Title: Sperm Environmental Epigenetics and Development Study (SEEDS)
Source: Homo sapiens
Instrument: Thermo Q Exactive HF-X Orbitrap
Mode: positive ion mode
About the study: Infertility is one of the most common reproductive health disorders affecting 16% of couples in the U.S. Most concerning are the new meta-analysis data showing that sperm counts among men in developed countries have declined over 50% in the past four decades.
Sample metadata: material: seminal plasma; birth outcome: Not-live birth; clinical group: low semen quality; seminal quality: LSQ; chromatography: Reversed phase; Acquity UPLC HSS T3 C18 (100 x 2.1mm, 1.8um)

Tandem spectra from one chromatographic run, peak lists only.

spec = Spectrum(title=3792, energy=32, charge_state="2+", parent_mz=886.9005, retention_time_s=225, mzs=[209.1402, 237.1288, 402.1768, 605.3363, 754.8500, 857.4199, 877.9117, 878.3979, 886.8945, 1272.5581], intensities=[0.068, 0.061, 0.148, 0.055, 0.053, 0.081, 0.045, 0.053, 1.000, 0.058])

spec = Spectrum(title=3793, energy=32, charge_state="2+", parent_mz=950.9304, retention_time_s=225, mzs=[209.1396, 237.1295, 402.1767, 733.3931, 941.9162, 942.4105, 950.9196, 985.4844, 1285.5935, 1400.5872], intensities=[0.042, 0.040, 0.107, 0.043, 0.040, 0.051, 1.000, 0.071, 0.039, 0.047])

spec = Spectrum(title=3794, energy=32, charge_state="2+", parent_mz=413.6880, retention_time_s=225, mzs=[86.0963, 110.0714, 129.1021, 201.1237, 239.1497, 325.1749, 339.1708, 382.6888, 391.6935, 392.1955], intensities=[0.158, 1.000, 0.118, 0.269, 0.120, 0.154, 0.115, 0.161, 0.468, 0.133])

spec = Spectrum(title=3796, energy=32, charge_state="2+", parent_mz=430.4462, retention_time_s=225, mzs=[70.0654, 72.0811, 84.0449, 84.0809, 86.0973, 110.0714, 129.1027, 147.0770, 302.7966, 421.7067], intensities=[0.558, 0.204, 0.530, 0.544, 0.232, 1.000, 0.548, 0.225, 0.314, 0.254])

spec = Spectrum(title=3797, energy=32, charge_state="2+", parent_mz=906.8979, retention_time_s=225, mzs=[537.1925, 789.2761, 799.8422, 800.3442, 825.3642, 897.8816, 898.3793, 906.8885, 1024.5142, 1276.6129], intensities=[0.083, 0.044, 0.115, 0.085, 0.039, 0.049, 0.064, 1.000, 0.040, 0.040])

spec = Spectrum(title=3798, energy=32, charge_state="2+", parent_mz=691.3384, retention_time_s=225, mzs=[110.0717, 129.1022, 216.0995, 218.1506, 634.7971, 635.3032, 646.8170, 682.3427, 682.8244, 691.3414], intensities=[0.150, 0.101, 0.052, 0.049, 0.153, 0.075, 0.059, 0.061, 0.075, 1.000])

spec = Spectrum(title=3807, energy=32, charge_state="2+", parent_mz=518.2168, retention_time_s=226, mzs=[84.0444, 84.0812, 110.0716, 129.1021, 136.0757, 195.0873, 476.1930, 491.2010, 500.2053, 509.2120], intensities=[0.391, 0.300, 1.000, 0.422, 0.609, 0.191, 0.261, 0.291, 0.227, 0.370])

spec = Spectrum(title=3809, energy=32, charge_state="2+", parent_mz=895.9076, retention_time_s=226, mzs=[215.1030, 253.0932, 638.8030, 788.8599, 789.3575, 886.9003, 887.3932, 887.8679, 895.9020, 1024.5160], intensities=[0.048, 0.041, 0.043, 0.065, 0.049, 0.035, 0.061, 0.032, 1.000, 0.041])

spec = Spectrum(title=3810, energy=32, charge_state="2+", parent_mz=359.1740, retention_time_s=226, mzs=[72.0809, 84.0443, 84.0809, 102.0550, 129.1023, 142.0862, 186.1238, 234.1080, 271.1291, 419.2230], intensities=[0.912, 0.403, 0.308, 0.437, 1.000, 1.000, 0.458, 0.444, 0.337, 0.786])

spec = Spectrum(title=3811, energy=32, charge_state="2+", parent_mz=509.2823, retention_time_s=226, mzs=[84.0808, 110.0716, 129.1024, 186.1242, 240.1342, 371.2276, 500.2771, 500.7762, 509.2838, 647.3342], intensities=[0.252, 0.189, 1.000, 0.165, 0.281, 0.110, 0.243, 0.122, 0.492, 0.111])

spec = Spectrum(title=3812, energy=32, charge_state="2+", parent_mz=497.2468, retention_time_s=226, mzs=[84.0444, 101.0712, 110.0715, 130.0500, 147.0764, 268.1406, 405.1985, 488.7347, 497.2473, 847.4204], intensities=[0.517, 0.276, 0.296, 0.545, 0.622, 0.399, 0.231, 0.340, 1.000, 0.212])

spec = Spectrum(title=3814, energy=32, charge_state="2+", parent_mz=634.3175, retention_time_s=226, mzs=[102.0551, 110.0714, 129.1023, 130.0497, 147.0762, 234.1083, 237.1262, 546.2551, 546.5830, 750.3445], intensities=[0.166, 1.000, 0.552, 0.147, 0.156, 0.185, 0.226, 0.363, 0.272, 0.141])

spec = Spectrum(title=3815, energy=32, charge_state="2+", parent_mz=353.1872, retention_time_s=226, mzs=[84.0809, 88.0395, 130.0669, 132.0812, 143.0453, 274.1188, 276.1658, 295.6734, 353.1889, 404.2623], intensities=[0.256, 0.193, 0.226, 0.296, 0.228, 0.327, 0.270, 0.315, 1.000, 0.459])

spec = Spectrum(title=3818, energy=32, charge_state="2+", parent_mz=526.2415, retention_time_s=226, mzs=[84.0445, 84.0806, 101.0706, 110.0714, 129.1022, 136.0742, 187.1438, 520.5702, 526.2416, 610.9400], intensities=[0.339, 0.152, 0.228, 1.000, 0.169, 0.202, 0.448, 0.138, 0.648, 0.159])

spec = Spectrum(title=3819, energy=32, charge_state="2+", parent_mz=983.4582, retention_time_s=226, mzs=[187.1441, 195.0869, 428.1781, 758.3524, 814.8654, 815.3627, 876.3826, 876.8799, 974.4419, 974.9361], intensities=[0.659, 0.213, 0.213, 0.156, 0.162, 0.137, 1.000, 0.562, 0.141, 0.188])

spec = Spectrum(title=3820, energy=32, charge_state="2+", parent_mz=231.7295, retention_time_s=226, mzs=[60.0811, 85.0284, 144.1019, 173.0810], intensities=[0.094, 1.000, 0.040, 0.281])

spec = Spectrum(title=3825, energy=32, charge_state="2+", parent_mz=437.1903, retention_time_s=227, mzs=[70.0652, 72.0811, 84.0445, 98.0972, 110.0715, 136.0761, 185.0914, 227.0662, 251.1503, 437.1885], intensities=[1.000, 0.325, 0.790, 0.416, 0.876, 0.611, 0.309, 0.468, 0.311, 0.616])

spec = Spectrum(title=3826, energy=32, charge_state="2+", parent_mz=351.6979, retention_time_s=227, mzs=[70.0651, 84.0445, 86.0965, 102.0549, 286.1501, 287.1798, 295.1561, 342.6929, 343.1898, 351.6979], intensities=[0.094, 0.229, 0.154, 0.122, 0.088, 0.108, 0.408, 0.089, 0.098, 1.000])

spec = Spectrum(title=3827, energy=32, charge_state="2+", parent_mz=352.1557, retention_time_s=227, mzs=[70.0651, 84.0445, 86.0965, 102.0551, 222.6555, 286.1511, 295.1561, 295.6576, 342.6930, 343.1878], intensities=[0.229, 0.565, 0.321, 0.261, 0.221, 0.209, 1.000, 0.253, 0.195, 0.250])

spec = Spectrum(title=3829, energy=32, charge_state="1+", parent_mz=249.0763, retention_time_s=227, mzs=[203.0894, 231.0656, 249.0763], intensities=[0.020, 0.050, 1.000])

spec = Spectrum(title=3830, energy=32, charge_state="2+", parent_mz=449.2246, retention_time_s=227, mzs=[72.0809, 84.0442, 110.0713, 136.0760, 156.0773, 159.0764, 201.1234, 229.1175, 335.1653, 449.2253], intensities=[1.000, 0.094, 0.496, 0.117, 0.377, 0.093, 0.149, 0.102, 0.141, 0.990])

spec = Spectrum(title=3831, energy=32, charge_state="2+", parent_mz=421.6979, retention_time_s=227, mzs=[74.0602, 84.0807, 106.0500, 120.0809, 129.1022, 140.0701, 203.1026, 212.1029, 231.0974, 612.2985], intensities=[0.588, 0.521, 0.574, 0.684, 0.766, 0.355, 1.000, 0.344, 0.529, 0.508])

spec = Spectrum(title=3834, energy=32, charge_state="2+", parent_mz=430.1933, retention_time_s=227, mzs=[72.0808, 84.0444, 84.0807, 129.1023, 134.0448, 154.0498, 239.1502, 240.1342, 262.1393, 373.1715], intensities=[0.221, 0.287, 0.440, 1.000, 0.196, 0.339, 0.192, 0.312, 0.316, 0.229])

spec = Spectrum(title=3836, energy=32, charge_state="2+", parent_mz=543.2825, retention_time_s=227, mzs=[84.0809, 110.0714, 129.1023, 166.0612, 220.1079, 237.1345, 493.7483, 525.7656, 543.2830, 849.4327], intensities=[0.171, 0.667, 0.301, 0.379, 0.257, 0.586, 0.294, 0.163, 1.000, 0.238])

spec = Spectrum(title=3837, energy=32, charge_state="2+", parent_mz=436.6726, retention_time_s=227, mzs=[70.0654, 84.0446, 110.0716, 136.0755, 166.0615, 178.1348, 187.1080, 223.1560, 234.1232, 251.1507], intensities=[0.323, 0.186, 0.469, 0.136, 0.311, 0.161, 0.506, 0.216, 0.347, 1.000])

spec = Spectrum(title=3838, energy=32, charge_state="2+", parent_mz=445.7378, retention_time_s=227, mzs=[70.0652, 84.0447, 116.0708, 143.0815, 161.0923, 222.6557, 287.1766, 389.1957, 389.6966, 445.7380], intensities=[0.059, 0.036, 0.107, 0.048, 0.039, 0.048, 0.040, 0.283, 0.075, 1.000])

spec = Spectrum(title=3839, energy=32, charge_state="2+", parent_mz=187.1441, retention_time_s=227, mzs=[70.0652, 80.9453, 86.0965, 101.0711, 116.9664, 142.1228, 143.1181, 154.9832, 172.9924, 187.1445], intensities=[0.545, 0.217, 0.433, 0.644, 0.220, 0.522, 0.209, 0.233, 1.000, 0.632])

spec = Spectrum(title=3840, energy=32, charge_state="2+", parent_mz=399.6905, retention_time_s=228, mzs=[72.0810, 84.0444, 102.0552, 110.0714, 156.0770, 183.1139, 335.1680, 390.6859, 391.1847, 399.6912], intensities=[0.120, 0.201, 0.137, 0.901, 0.549, 0.186, 0.135, 0.455, 0.158, 1.000])

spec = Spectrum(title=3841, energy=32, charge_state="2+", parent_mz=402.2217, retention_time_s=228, mzs=[74.0601, 84.0447, 84.0807, 110.0714, 129.1021, 222.6567, 287.1776, 345.6799, 346.1793, 402.2224], intensities=[0.118, 0.104, 0.088, 0.094, 0.103, 0.065, 0.109, 0.325, 0.080, 1.000])

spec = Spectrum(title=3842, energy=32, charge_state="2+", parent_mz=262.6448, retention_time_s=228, mzs=[60.0446, 70.0652, 86.0965, 110.0714, 166.0612, 173.1285, 187.1078, 234.1237, 251.1502, 324.1664], intensities=[1.000, 0.471, 0.249, 0.808, 0.276, 0.653, 0.875, 0.235, 0.678, 0.225])

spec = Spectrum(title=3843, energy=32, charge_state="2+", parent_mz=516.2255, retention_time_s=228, mzs=[84.0444, 84.0810, 110.0718, 115.0868, 129.1022, 136.0754, 198.1254, 226.1186, 494.2301, 494.7313], intensities=[0.168, 0.233, 1.000, 0.359, 0.274, 0.222, 0.161, 0.258, 0.767, 0.264])

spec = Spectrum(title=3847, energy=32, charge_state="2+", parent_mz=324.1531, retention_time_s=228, mzs=[70.0652, 72.0808, 88.0394, 110.0714, 127.0869, 187.1079, 235.1189, 288.1455, 306.1558, 433.2048], intensities=[0.250, 0.076, 0.060, 0.743, 0.046, 1.000, 0.365, 0.377, 0.426, 0.187])

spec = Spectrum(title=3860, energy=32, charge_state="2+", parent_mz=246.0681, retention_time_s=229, mzs=[133.0243, 166.0865, 183.9127, 187.1077, 191.0740, 212.0914, 219.0522, 228.0574, 229.1172, 265.0413], intensities=[0.350, 0.431, 0.315, 0.375, 0.552, 0.521, 1.000, 0.837, 0.297, 0.810])

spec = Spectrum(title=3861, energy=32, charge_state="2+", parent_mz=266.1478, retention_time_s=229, mzs=[84.0444, 86.0964, 120.0814, 177.9903, 196.0007, 248.0307, 248.0781, 257.1446, 284.0551, 383.1673], intensities=[0.925, 0.785, 0.456, 0.473, 0.503, 0.824, 1.000, 0.506, 0.442, 0.549])

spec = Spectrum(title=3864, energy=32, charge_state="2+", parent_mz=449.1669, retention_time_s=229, mzs=[72.0808, 84.0807, 110.0718, 360.6534, 361.1532, 369.6589, 418.1674, 418.6593, 427.1724, 427.6739], intensities=[0.464, 0.182, 0.191, 0.401, 0.178, 0.200, 0.182, 0.167, 1.000, 0.281])

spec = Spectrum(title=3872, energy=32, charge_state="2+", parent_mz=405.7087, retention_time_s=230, mzs=[84.0449, 84.0808, 86.0964, 87.0555, 110.0713, 129.1023, 164.0817, 383.7137, 384.2151, 405.7055], intensities=[0.225, 0.318, 0.553, 0.208, 0.539, 0.450, 1.000, 0.726, 0.253, 0.206])

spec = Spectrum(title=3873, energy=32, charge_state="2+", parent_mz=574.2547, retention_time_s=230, mzs=[84.0445, 84.0808, 110.0713, 129.1023, 239.1507, 240.1338, 262.1396, 273.1350, 301.1296, 574.2545], intensities=[0.101, 0.206, 0.726, 0.499, 0.093, 0.110, 0.117, 0.231, 0.254, 1.000])

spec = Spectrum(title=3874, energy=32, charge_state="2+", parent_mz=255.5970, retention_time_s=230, mzs=[72.0809, 84.0808, 129.1024, 192.0543, 240.1343, 247.0842, 254.0329, 255.5968, 257.1609, 272.0439], intensities=[0.414, 0.238, 1.000, 0.550, 0.301, 0.229, 0.233, 0.389, 0.594, 0.750])

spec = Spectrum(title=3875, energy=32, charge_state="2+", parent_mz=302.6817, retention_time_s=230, mzs=[72.0809, 110.0714, 156.0768, 171.1493, 246.9746, 264.9863, 275.1247, 289.0219, 307.0317, 406.2196], intensities=[1.000, 0.473, 0.602, 0.466, 0.313, 0.201, 0.190, 0.481, 0.258, 0.203])

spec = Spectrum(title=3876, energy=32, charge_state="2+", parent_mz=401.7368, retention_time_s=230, mzs=[84.0808, 129.1023, 204.1346, 240.1337, 315.1660, 345.6806, 392.7318, 393.2314, 401.7402, 545.3349], intensities=[0.490, 1.000, 0.369, 0.201, 0.185, 0.275, 0.594, 0.223, 0.236, 0.146])

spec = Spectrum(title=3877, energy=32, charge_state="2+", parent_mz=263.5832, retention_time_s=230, mzs=[60.0447, 70.0656, 72.0808, 110.0718, 118.0867, 169.0517, 187.1079, 231.0660, 232.0692, 337.0972], intensities=[0.301, 0.204, 1.000, 0.288, 0.243, 0.264, 0.263, 0.657, 0.279, 0.241])

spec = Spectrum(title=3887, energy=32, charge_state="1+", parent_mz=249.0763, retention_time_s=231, mzs=[96.0713, 158.9491, 231.0665, 249.0764], intensities=[0.006, 0.006, 0.051, 1.000])

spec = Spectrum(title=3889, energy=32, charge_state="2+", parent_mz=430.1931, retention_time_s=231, mzs=[72.0810, 84.0445, 84.0808, 101.0712, 129.1023, 134.0460, 154.0490, 240.1344, 262.1400, 373.1715], intensities=[0.179, 0.261, 0.365, 0.163, 1.000, 0.171, 0.317, 0.366, 0.297, 0.221])

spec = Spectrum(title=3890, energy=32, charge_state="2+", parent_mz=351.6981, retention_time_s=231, mzs=[84.0445, 86.0964, 102.0550, 222.6563, 286.1497, 287.1809, 295.1562, 342.6934, 343.1869, 351.6981], intensities=[0.221, 0.142, 0.126, 0.108, 0.102, 0.103, 0.402, 0.102, 0.106, 1.000])

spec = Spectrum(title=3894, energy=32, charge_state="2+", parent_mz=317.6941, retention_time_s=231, mzs=[84.0808, 85.0282, 110.0719, 156.0777, 264.1828, 272.1789, 286.1779, 295.1860, 317.6944, 350.2341], intensities=[0.403, 0.099, 0.133, 0.105, 0.120, 0.100, 0.351, 0.146, 1.000, 0.151])

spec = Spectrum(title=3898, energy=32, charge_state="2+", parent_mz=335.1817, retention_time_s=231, mzs=[74.0602, 86.0963, 110.0711, 112.1122, 120.0659, 129.1016, 234.1236, 249.1716, 313.1870, 313.6874], intensities=[0.397, 0.301, 0.666, 0.339, 0.374, 0.229, 0.329, 0.364, 1.000, 0.351])

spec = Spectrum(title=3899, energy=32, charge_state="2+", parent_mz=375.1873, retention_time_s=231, mzs=[70.0654, 86.0965, 110.0714, 156.0769, 166.0622, 173.1294, 251.1521, 413.5439, 413.8818, 551.2773], intensities=[0.149, 0.160, 1.000, 0.224, 0.084, 0.086, 0.094, 0.083, 0.067, 0.093])

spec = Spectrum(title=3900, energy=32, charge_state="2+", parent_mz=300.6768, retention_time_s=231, mzs=[70.0653, 84.0445, 110.0714, 130.0501, 147.0765, 157.1087, 242.1975, 270.1919, 282.0543, 283.0499], intensities=[1.000, 0.495, 0.580, 0.526, 0.380, 0.307, 0.515, 0.838, 0.552, 0.329])

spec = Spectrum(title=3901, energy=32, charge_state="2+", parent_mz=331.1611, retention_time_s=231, mzs=[70.0653, 72.0808, 84.0444, 102.0551, 130.0508, 183.1129, 367.2111, 397.1865, 433.2030, 496.2500], intensities=[0.354, 0.404, 0.788, 0.698, 0.390, 1.000, 0.406, 0.319, 0.249, 0.320])

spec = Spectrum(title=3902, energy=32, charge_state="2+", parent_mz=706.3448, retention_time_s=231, mzs=[101.0711, 110.0713, 157.0970, 187.1441, 215.1385, 599.2798, 599.7762, 706.3463, 1100.5143, 1197.5540], intensities=[0.091, 0.100, 0.065, 0.454, 0.075, 1.000, 0.369, 0.476, 0.053, 0.153])

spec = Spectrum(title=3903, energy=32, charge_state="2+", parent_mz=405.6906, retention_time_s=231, mzs=[70.0651, 84.0807, 86.0966, 110.0714, 120.0808, 129.1018, 136.0747, 156.0767, 335.1705, 405.6900], intensities=[0.188, 0.253, 0.454, 1.000, 0.567, 0.202, 0.169, 0.298, 0.175, 0.550])

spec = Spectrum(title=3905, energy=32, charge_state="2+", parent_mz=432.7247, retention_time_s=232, mzs=[70.0653, 86.0964, 110.0716, 187.1439, 201.1235, 204.0975, 372.7038, 387.7091, 423.7175, 432.7239], intensities=[0.356, 0.317, 0.254, 0.261, 0.357, 0.245, 0.490, 0.287, 0.280, 1.000])

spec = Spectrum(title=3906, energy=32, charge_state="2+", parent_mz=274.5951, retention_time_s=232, mzs=[60.0807, 71.0492, 85.0285, 95.0490, 113.0599, 114.0632, 131.0707, 144.1023, 215.0914, 235.5793], intensities=[0.126, 0.064, 0.673, 0.039, 1.000, 0.039, 0.115, 0.095, 0.292, 0.050])

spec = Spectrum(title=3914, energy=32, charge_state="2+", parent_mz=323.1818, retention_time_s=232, mzs=[72.0809, 84.0808, 129.1024, 157.0973, 239.1504, 240.1335, 355.1608, 471.2536, 472.2403, 489.2668], intensities=[0.271, 0.071, 1.000, 0.141, 0.116, 0.101, 0.057, 0.068, 0.080, 0.069])

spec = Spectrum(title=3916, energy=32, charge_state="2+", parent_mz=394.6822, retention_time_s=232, mzs=[84.0442, 84.0809, 110.0719, 129.1022, 136.0757, 162.0911, 195.0871, 291.1349, 385.6765, 394.6825], intensities=[0.532, 0.513, 1.000, 0.387, 0.368, 0.380, 0.353, 0.341, 0.707, 0.423])

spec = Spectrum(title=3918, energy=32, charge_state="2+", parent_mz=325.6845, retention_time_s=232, mzs=[70.0652, 86.0965, 110.0714, 150.0664, 187.1078, 194.1030, 325.6843, 367.2086, 395.2043, 464.2636], intensities=[1.000, 0.054, 0.544, 0.054, 0.314, 0.051, 0.190, 0.092, 0.106, 0.048])

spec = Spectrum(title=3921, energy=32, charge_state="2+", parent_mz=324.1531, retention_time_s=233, mzs=[72.0808, 129.1023, 130.1057, 157.0968, 187.1078, 239.1498, 240.1394, 241.1366, 433.2048, 472.2529], intensities=[0.354, 1.000, 0.278, 0.133, 0.262, 0.107, 0.100, 0.081, 0.167, 0.087])

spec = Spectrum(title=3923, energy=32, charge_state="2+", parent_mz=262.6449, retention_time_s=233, mzs=[60.0448, 110.0715, 130.0656, 156.0801, 173.1283, 187.1080, 198.0913, 216.1257, 231.0656, 251.1521], intensities=[0.561, 0.490, 0.398, 0.424, 0.361, 0.527, 0.363, 1.000, 0.710, 0.488])

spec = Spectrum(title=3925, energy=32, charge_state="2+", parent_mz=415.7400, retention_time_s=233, mzs=[72.0809, 75.0443, 84.0806, 110.0716, 129.1024, 136.0618, 137.0644, 268.1040, 269.1067, 270.1077], intensities=[0.137, 0.165, 0.065, 0.075, 0.080, 1.000, 0.482, 0.386, 0.712, 0.076])

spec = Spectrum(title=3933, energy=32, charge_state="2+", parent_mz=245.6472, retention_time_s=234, mzs=[56.0498, 74.0601, 84.0445, 84.0808, 86.0965, 129.1023, 240.1342, 260.1965, 371.2289, 389.2392], intensities=[0.304, 0.721, 0.515, 0.282, 0.203, 1.000, 0.472, 0.132, 0.204, 0.151])
